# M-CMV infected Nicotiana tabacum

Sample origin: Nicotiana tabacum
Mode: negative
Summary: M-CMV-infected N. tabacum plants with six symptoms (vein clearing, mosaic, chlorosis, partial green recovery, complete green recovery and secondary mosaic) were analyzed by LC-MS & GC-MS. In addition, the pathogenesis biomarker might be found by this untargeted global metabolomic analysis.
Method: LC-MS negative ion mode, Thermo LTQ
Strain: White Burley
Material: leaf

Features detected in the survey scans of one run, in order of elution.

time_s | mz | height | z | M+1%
34 | 191.0 | 2.0e5 | 1 | 7
34 | 173.0 | 2.5e4 | - | -
34 | 95.1 | 1.1e4 | 1 | 9
36 | 132.9 | 6.9e6 | 1 | 3
36 | 233.0 | 1.1e4 | - | -
36 | 194.8 | 4.5e5 | 1 | 5
36 | 266.8 | 2.3e5 | 1 | 8
36 | 230.9 | 1.8e5 | - | -
36 | 115.2 | 7.5e4 | - | -
36 | 145.0 | 5.4e4 | - | -
36 | 275.0 | 4.9e4 | 1 | 11
36 | 266.2 | 4.8e4 | - | -
36 | 117.2 | 4.2e4 | 1 | 10
36 | 292.7 | 2.4e4 | - | -
36 | 259.1 | 1.9e4 | - | -
36 | 393.0 | 1.7e4 | - | -
36 | 357.0 | 1.5e4 | - | -
36 | 103.1 | 7.5e4 | - | -
36 | 274.2 | 1.5e4 | - | -
37 | 146.0 | 2.1e5 | - | -
37 | 288.9 | 1.9e4 | - | -
37 | 244.1 | 1.7e4 | - | -
37 | 422.9 | 1.2e4 | 1 | 33
37 | 333.1 | 1.2e4 | 1 | 34
37 | 386.9 | 9.3e3 | - | -
37 | 172.1 | 7.0e3 | - | -
37 | 421.9 | 7.0e3 | - | -
37 | 444.8 | 6.9e3 | - | -
37 | 97.0 | 1.0e6 | - | -
37 | 98.9 | 2.6e5 | 1 | 4
37 | 191.0 | 1.8e5 | 1 | 8
37 | 105.0 | 1.3e5 | - | -
37 | 208.9 | 8.0e4 | - | -
37 | 81.0 | 5.6e4 | - | -
37 | 172.9 | 3.8e4 | - | -
37 | 140.9 | 2.9e4 | - | -
37 | 252.9 | 2.4e4 | - | -
37 | 175.0 | 1.4e4 | - | -
37 | 93.0 | 1.2e4 | - | -
37 | 143.0 | 1.1e4 | - | -
37 | 182.0 | 1.0e4 | - | -
37 | 342.8 | 1.0e4 | 1 | 28
37 | 207.0 | 9.0e3 | - | -
37 | 435.8 | 8.8e3 | - | -
37 | 347.0 | 7.8e3 | - | -
37 | 306.9 | 7.7e3 | - | -
37 | 151.0 | 7.1e3 | - | -
37 | 204.0 | 6.8e3 | - | -
37 | 325.1 | 6.3e3 | - | -
37 | 220.0 | 6.2e3 | - | -
38 | 134.9 | 1.8e5 | - | -
38 | 108.9 | 2.9e4 | - | -
38 | 110.9 | 2.9e4 | - | -
38 | 167.0 | 2.5e4 | - | -
38 | 171.0 | 2.3e4 | - | -
38 | 227.0 | 2.0e4 | - | -
38 | 83.0 | 1.7e4 | - | -
38 | 211.0 | 1.3e4 | - | -
38 | 112.9 | 1.2e4 | - | -
38 | 229.0 | 1.2e4 | - | -
38 | 201.0 | 8.2e3 | - | -
38 | 309.0 | 7.8e3 | - | -
38 | 290.9 | 7.1e3 | - | -
38 | 557.7 | 7.0e3 | 1 | 52
38 | 478.9 | 6.3e3 | - | -
38 | 460.9 | 6.1e3 | - | -
38 | 136.9 | 2.3e4 | - | -
38 | 234.9 | 1.3e4 | - | -
38 | 310.9 | 9.2e3 | - | -
38 | 309.9 | 8.0e3 | - | -
38 | 140.0 | 7.6e3 | - | -
38 | 334.7 | 7.4e3 | - | -
38 | 247.0 | 7.3e3 | - | -
38 | 198.0 | 7.3e3 | - | -
38 | 205.0 | 6.1e3 | - | -
39 | 135.9 | 6.4e4 | - | -
39 | 137.9 | 3.1e4 | - | -
39 | 236.0 | 2.2e4 | - | -
39 | 236.9 | 2.0e4 | - | -
39 | 210.0 | 1.4e4 | - | -
39 | 336.8 | 1.2e4 | - | -
39 | 337.9 | 1.0e4 | - | -
39 | 237.9 | 9.9e3 | - | -
39 | 335.8 | 9.4e3 | - | -
39 | 238.9 | 8.3e3 | - | -
39 | 254.0 | 8.2e3 | - | -
39 | 538.5 | 7.3e3 | - | -
39 | 639.8 | 7.1e3 | - | -
39 | 360.9 | 6.9e3 | - | -
39 | 301.0 | 6.7e3 | - | -
39 | 292.1 | 6.7e3 | - | -
39 | 338.9 | 6.6e3 | - | -
39 | 511.9 | 6.0e3 | - | -
39 | 162.9 | 2.8e5 | 1 | 6
39 | 162.0 | 1.4e5 | - | -
39 | 263.9 | 5.8e4 | 1 | 19
39 | 262.9 | 4.9e4 | - | -
39 | 261.9 | 3.7e4 | - | -
39 | 260.9 | 2.6e4 | - | -
39 | 147.0 | 2.2e4 | - | -
